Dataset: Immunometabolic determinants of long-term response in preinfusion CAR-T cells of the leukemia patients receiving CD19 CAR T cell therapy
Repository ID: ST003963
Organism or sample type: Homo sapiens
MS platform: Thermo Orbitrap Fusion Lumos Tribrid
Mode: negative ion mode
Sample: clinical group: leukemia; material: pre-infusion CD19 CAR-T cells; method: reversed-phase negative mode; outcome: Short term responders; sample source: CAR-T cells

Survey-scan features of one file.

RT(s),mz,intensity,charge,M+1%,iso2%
459,339.201,1.0e5,-,-,-
459,391.041,7.2e4,-,-,-
459,316.948,6.0e4,-,-,-
459,173.003,5.9e4,-,-,-
459,129.976,5.7e4,-,-,-
459,205.205,5.6e4,-,-,-
459,243.025,5.4e4,-,-,-
459,272.980,5.0e4,-,-,-
460,329.024,1.1e5,-,-,-
460,566.348,6.7e4,-,-,-
460,345.036,5.7e4,-,-,-
460,573.021,5.7e4,-,-,-
460,121.030,5.6e4,-,-,-
460,805.581,5.2e4,-,-,-
460,397.031,1.9e5,-,-,-
460,322.978,5.2e4,-,-,-
461,290.988,2.0e5,-,-,-
462,317.023,1.2e5,-,-,-
462,491.055,6.0e4,-,-,-
462,287.223,5.4e4,-,-,-
462,233.005,8.4e4,-,-,-
462,187.098,5.7e4,-,-,-
462,132.991,5.3e4,-,-,-
463,332.999,3.5e5,-,-,-
463,353.005,3.5e5,-,-,-
463,389.006,3.3e5,-,-,-
463,368.999,3.3e5,-,-,-
463,274.995,2.1e5,-,-,-
463,276.991,1.9e5,-,-,-
463,244.985,1.7e5,-,-,-
463,361.030,1.3e5,-,-,-
463,808.286,1.1e5,-,-,-
463,283.019,9.7e4,-,-,-
463,202.992,9.7e4,-,-,-
463,201.073,9.5e4,-,-,-
463,399.046,8.0e4,-,-,-
463,356.981,7.1e4,-,-,-
463,490.998,5.7e4,-,-,-
463,321.036,5.5e4,-,-,-
463,379.001,3.8e5,-,-,-
463,346.995,2.9e5,-,-,-
463,128.036,1.4e5,-,-,-
463,407.033,1.3e5,-,-,-
463,202.128,1.0e5,-,-,-
463,134.895,5.9e4,-,-,-
464,254.987,2.4e5,-,-,-
464,327.008,2.1e5,-,-,-
464,339.026,1.3e5,-,-,-
464,261.016,1.7e5,-,-,-
464,250.995,1.6e5,-,-,-
464,217.009,6.3e4,-,-,-
465,248.961,6.2e4,-,-,-
465,246.983,5.0e4,-,-,-
465,187.134,1.7e5,-,-,-
465,381.036,1.4e5,-,-,-
465,206.987,1.0e5,-,-,-
465,180.067,8.1e4,-,-,-
465,335.034,7.5e4,-,-,-
465,523.061,5.8e4,-,-,-
466,339.008,3.7e5,-,-,-
466,351.009,3.1e5,-,-,-
466,367.021,2.4e5,-,-,-
466,303.007,2.3e5,-,-,-
466,348.993,2.2e5,-,-,-
466,220.147,2.2e5,-,-,-
466,347.014,2.2e5,-,-,-
466,289.010,2.1e5,-,-,-
466,401.043,2.1e5,-,-,-
466,229.010,2.0e5,-,-,-
466,361.164,2.0e5,-,-,-
466,328.987,1.8e5,-,-,-
466,306.983,1.7e5,-,-,-
466,385.031,1.6e5,-,-,-
466,197.004,1.6e5,-,-,-
466,409.031,1.5e5,-,-,-
466,216.990,1.4e5,-,-,-
466,331.020,1.4e5,-,-,-
466,243.006,1.1e5,-,-,-
466,325.029,1.1e5,-,-,-
466,371.033,9.1e4,-,-,-
466,221.003,9.0e4,-,-,-
466,275.013,8.9e4,-,-,-
466,423.047,7.6e4,-,-,-
466,166.993,6.6e4,-,-,-
466,313.029,6.6e4,-,-,-
466,395.052,5.8e4,-,-,-
466,255.026,5.1e4,-,-,-
467,385.011,3.4e5,-,-,-
467,307.001,2.9e5,-,-,-
467,295.019,1.1e5,-,-,-
467,303.026,9.3e4,-,-,-
467,397.067,6.0e4,-,-,-
467,521.045,5.9e4,-,-,-
467,365.005,3.1e5,-,-,-
467,299.013,2.2e5,-,-,-
467,298.977,2.0e5,-,-,-
467,263.012,1.6e5,-,-,-
467,356.024,5.4e4,-,-,-
468,269.003,2.5e5,-,-,-
468,271.001,1.5e5,-,-,-
468,202.115,1.4e5,-,-,-
468,341.024,1.4e5,-,-,-
468,351.026,1.2e5,-,-,-
468,517.014,7.3e4,-,-,-
468,390.985,5.7e4,-,-,-
468,383.015,3.2e5,-,-,-
468,311.013,2.3e5,-,-,-
468,241.145,1.4e5,-,-,-
468,207.138,1.3e5,-,-,-
468,539.017,5.3e4,-,-,-
469,201.683,3.7e5,-,-,-
469,373.030,9.6e4,-,-,-
469,283.192,7.6e4,-,-,-
469,237.016,6.7e4,-,-,-
469,313.239,6.4e4,-,-,-
469,285.127,1.6e5,-,-,-
470,474.287,9.2e4,-,-,-
471,357.017,2.9e5,-,-,-
471,334.978,1.5e5,-,-,-
471,417.037,1.4e5,-,-,-
471,365.042,7.0e4,-,-,-
471,363.046,6.8e4,-,-,-
471,321.035,5.9e4,-,-,-
471,298.994,3.3e5,-,-,-
471,354.984,1.8e5,-,-,-
471,201.999,1.7e5,-,-,-
471,118.925,6.3e4,-,-,-
471,423.046,6.1e4,-,-,-
471,159.067,5.8e4,-,-,-
472,317.004,3.4e5,-,-,-
472,344.999,2.6e5,-,-,-
472,429.037,2.3e5,-,-,-
472,808.313,1.7e5,-,-,-
472,301.010,1.7e5,-,-,-
472,541.052,1.0e5,-,-,-
472,202.126,7.5e4,-,-,-
472,315.255,6.8e4,-,-,-
472,521.026,6.8e4,-,-,-
472,142.993,5.7e4,-,-,-
472,325.010,3.5e5,-,-,-
472,395.015,2.6e5,-,-,-
472,379.021,2.2e5,-,-,-
472,366.984,1.3e5,-,-,-
472,411.047,1.0e5,-,-,-
472,402.985,6.0e4,-,-,-
472,502.998,5.0e4,-,-,-
473,304.986,1.3e5,-,-,-
473,515.036,7.7e4,-,-,-
473,132.924,5.4e4,-,-,-
473,309.171,3.0e5,-,-,-
473,415.058,1.2e5,-,-,-
473,327.026,1.2e5,-,-,-
473,308.980,8.3e4,-,-,-
473,357.036,6.0e4,-,-,-
474,421.012,3.1e5,-,-,-
474,377.005,3.0e5,-,-,-
474,371.015,2.8e5,-,-,-
474,312.992,2.6e5,-,-,-
474,435.028,2.5e5,-,-,-
474,232.985,2.2e5,-,-,-
474,359.014,2.1e5,-,-,-
474,344.980,8.4e4,-,-,-
474,128.997,6.5e4,-,-,-
474,531.029,6.2e4,-,-,-
474,426.985,5.9e4,-,-,-
475,324.992,2.4e5,-,-,-
475,425.024,2.2e5,-,-,-
475,330.983,1.6e5,-,-,-
475,202.129,9.7e4,-,-,-
475,129.020,8.9e4,-,-,-
475,455.053,6.6e4,-,-,-
475,597.040,5.9e4,-,-,-
475,561.020,5.7e4,-,-,-
475,463.060,5.2e4,-,-,-
475,350.989,2.9e5,-,-,-
475,178.292,2.0e5,-,-,-
475,270.982,1.3e5,-,-,-
475,573.021,6.8e4,-,-,-
475,374.014,6.7e4,-,-,-
476,473.284,2.4e5,-,-,-
476,258.053,9.4e4,-,-,-
476,393.036,9.4e4,-,-,-
476,201.682,3.0e5,-,-,-
476,356.980,1.9e5,-,-,-
476,321.017,1.8e5,-,-,-
476,808.286,1.3e5,-,-,-
476,575.037,5.8e4,-,-,-
477,370.995,3.5e5,-,-,-
477,302.988,3.2e5,-,-,-
477,447.028,2.9e5,-,-,-
477,431.053,8.8e4,-,-,-
477,233.155,8.3e4,-,-,-
477,405.037,7.9e4,-,-,-
477,126.905,6.7e4,-,-,-
477,399.027,2.5e5,-,-,-
477,425.104,9.6e4,-,-,-
477,477.056,7.0e4,-,-,-
478,401.006,3.6e5,-,-,-
478,439.003,2.9e5,-,-,-
478,443.053,8.7e4,-,-,-
